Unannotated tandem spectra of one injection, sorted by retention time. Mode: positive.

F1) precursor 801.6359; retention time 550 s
'293.1787','44'; '294.1815','12'
'311.1898','91'; '312.1935','23'
'329.2004','43'; '547.4026','100'
'548.4063','30'; '549.4145','6'
'550.4223','5'; '551.3987','4'

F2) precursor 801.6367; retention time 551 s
'293.1779','50'; '294.1820','10'
'311.1906','80'; '312.1932','17'
'329.2001','37'; '330.2059','16'
'413.2650','4'; '547.4037','100'
'548.4052','30'; '549.4109','12'

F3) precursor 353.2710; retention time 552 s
'159.0053','6'; '170.9944','11'
'189.0038','10'; '249.1451','9'
'311.1487','16'; '311.1843','7'
'328.1631','6'; '329.1593','13'
'331.1591','8'; '353.2662','100'

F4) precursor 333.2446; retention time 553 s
'107.0464','8'; '110.1029','11'
'195.0843','11'; '224.1289','100'
'239.2371','21'; '311.1890','23'
'313.2768','13'; '329.1992','12'
'331.2240','18'; '333.2404','41'

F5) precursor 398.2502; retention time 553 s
'121.1081','7'; '142.0854','9'
'293.1789','16'; '311.1892','13'
'378.2715','8'; '380.2276','7'
'395.2586','8'; '396.2276','13'
'396.2660','11'; '398.2493','100'

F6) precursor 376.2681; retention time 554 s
'131.0851','13'; '132.0928','8'
'143.0869','13'; '159.1211','13'
'173.1323','53'; '174.1370','7'
'185.1327','19'; '199.1434','8'
'293.1772','7'; '376.2640','100'

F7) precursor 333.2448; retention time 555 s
'128.9892','13'; '152.1057','14'
'195.0883','18'; '224.1289','100'
'239.2352','28'; '311.1862','35'
'313.2735','42'; '331.2235','25'
'331.2621','13'; '333.2411','82'

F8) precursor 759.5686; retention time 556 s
'304.2769','7'; '375.2734','6'
'381.2354','7'; '383.2617','8'
'384.2355','5'; '387.2408','12'
'408.0035','6'; '429.2690','7'
'504.2439','6'; '759.5576','100'

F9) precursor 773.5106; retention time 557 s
'257.2257','5'; '315.1192','5'
'395.3210','4'; '396.2320','8'
'398.2459','100'; '399.2499','19'
'400.2489','4'; '416.2577','13'
'417.2598','5'; '773.5000','12'

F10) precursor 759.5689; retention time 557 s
'299.2021','7'; '305.2016','11'
'327.1591','6'; '334.1990','8'
'376.2666','6'; '383.2574','9'
'745.4888','9'; '756.4305','6'
'757.3391','6'; '759.5618','100'

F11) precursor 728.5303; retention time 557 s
'336.2526','8'; '349.2127','20'
'351.2294','51'; '352.2361','12'
'353.2642','73'; '354.2673','21'
'396.2301','9'; '398.2451','100'
'399.2488','33'; '416.2571','17'

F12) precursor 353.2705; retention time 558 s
'151.0729','4'; '189.0041','5'
'190.9990','4'; '249.1469','9'
'311.1552','9'; '313.1524','4'
'329.1628','5'; '330.1642','5'
'351.2305','22'; '353.2664','100'

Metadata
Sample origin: Cyanobacteria
MS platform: maXis
Study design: A crude extract library of field-collected marine cyanobacteria from Panama and the Red Sea, profiled by LC-MS/MS for natural product discovery. Each run is a different field collection, with no designed comparison between groups.
Preparation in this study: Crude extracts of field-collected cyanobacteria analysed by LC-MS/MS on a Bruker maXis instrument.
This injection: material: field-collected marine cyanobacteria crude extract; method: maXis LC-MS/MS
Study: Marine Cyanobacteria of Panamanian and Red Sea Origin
